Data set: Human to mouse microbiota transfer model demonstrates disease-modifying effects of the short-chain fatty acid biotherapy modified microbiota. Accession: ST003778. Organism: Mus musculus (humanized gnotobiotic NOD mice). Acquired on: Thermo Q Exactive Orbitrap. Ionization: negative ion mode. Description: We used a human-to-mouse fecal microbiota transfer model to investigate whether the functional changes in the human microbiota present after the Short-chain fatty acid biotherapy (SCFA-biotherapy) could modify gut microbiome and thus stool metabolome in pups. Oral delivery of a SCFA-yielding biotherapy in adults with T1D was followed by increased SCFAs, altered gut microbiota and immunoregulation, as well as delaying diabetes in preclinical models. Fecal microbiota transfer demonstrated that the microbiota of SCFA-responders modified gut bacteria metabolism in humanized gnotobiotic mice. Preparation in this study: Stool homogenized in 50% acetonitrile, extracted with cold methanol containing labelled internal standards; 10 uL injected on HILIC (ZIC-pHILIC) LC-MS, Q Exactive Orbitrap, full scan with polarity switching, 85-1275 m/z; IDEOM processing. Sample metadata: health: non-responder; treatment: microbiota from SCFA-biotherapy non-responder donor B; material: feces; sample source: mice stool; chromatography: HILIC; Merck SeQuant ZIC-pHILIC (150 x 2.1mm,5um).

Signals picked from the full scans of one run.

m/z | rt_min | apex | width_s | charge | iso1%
172.0979 | 6.12 | 2.8e5 | 14 | - | -
343.1967 | 6.12 | 2.6e5 | 16 | - | -
257.1386 | 6.12 | 2.6e5 | 19 | - | -
194.0458 | 6.14 | 3.4e5 | 70 | - | -
274.0936 | 6.14 | 3.0e5 | 25 | - | -
258.1443 | 6.17 | 4.6e5 | 77 | - | -
153.0557 | 6.17 | 3.0e5 | 87 | - | -
269.0461 | 6.18 | 1.5e6 | 46 | - | -
267.0299 | 6.18 | 8.9e5 | 41 | - | -
202.1279 | 6.18 | 3.6e5 | 73 | - | -
243.1240 | 6.20 | 8.3e5 | 55 | 1 | 20
103.0400 | 6.21 | 5.0e5 | 44 | - | -
299.1271 | 6.27 | 2.8e5 | 56 | - | -
163.0398 | 6.30 | 5.6e5 | 27 | - | -
313.0925 | 6.30 | 4.4e5 | 98 | - | -
188.0927 | 6.30 | 2.8e5 | 74 | - | -
251.1035 | 6.35 | 2.6e5 | 59 | - | -
242.0663 | 6.46 | 4.0e5 | 60 | - | -
144.9754 | 6.47 | 9.7e5 | 136 | - | -
255.0558 | 6.47 | 3.8e5 | 27 | - | -
271.0711 | 6.53 | 2.9e5 | 64 | - | -
100.9855 | 6.55 | 2.2e6 | 144 | - | -
291.0489 | 6.58 | 5.8e5 | 102 | - | -
565.2835 | 6.62 | 5.9e5 | 36 | - | -
187.1086 | 6.62 | 2.8e5 | 81 | - | -
353.0491 | 6.65 | 5.2e5 | 69 | - | -
106.0410 | 6.72 | 2.2e6 | 4 | - | -
109.0406 | 6.72 | 4.3e5 | 6 | - | -
122.9675 | 6.76 | 3.9e5 | 98 | - | -
91.0552 | 6.78 | 2.9e5 | 83 | - | -
482.2522 | 6.79 | 2.9e5 | 30 | - | -
166.9573 | 6.84 | 3.0e5 | 87 | - | -
184.9678 | 6.96 | 3.6e5 | 76 | - | -
188.9392 | 6.98 | 3.5e5 | 70 | - | -
108.9961 | 7.04 | 4.7e5 | 68 | - | -
150.9892 | 7.09 | 2.7e5 | 63 | - | -
106.0410 | 7.10 | 2.5e6 | 3 | - | -
109.0406 | 7.22 | 2.0e6 | 4 | - | -
107.0361 | 7.22 | 1.5e6 | 6 | - | -
145.0515 | 7.22 | 1.4e6 | 4 | - | -
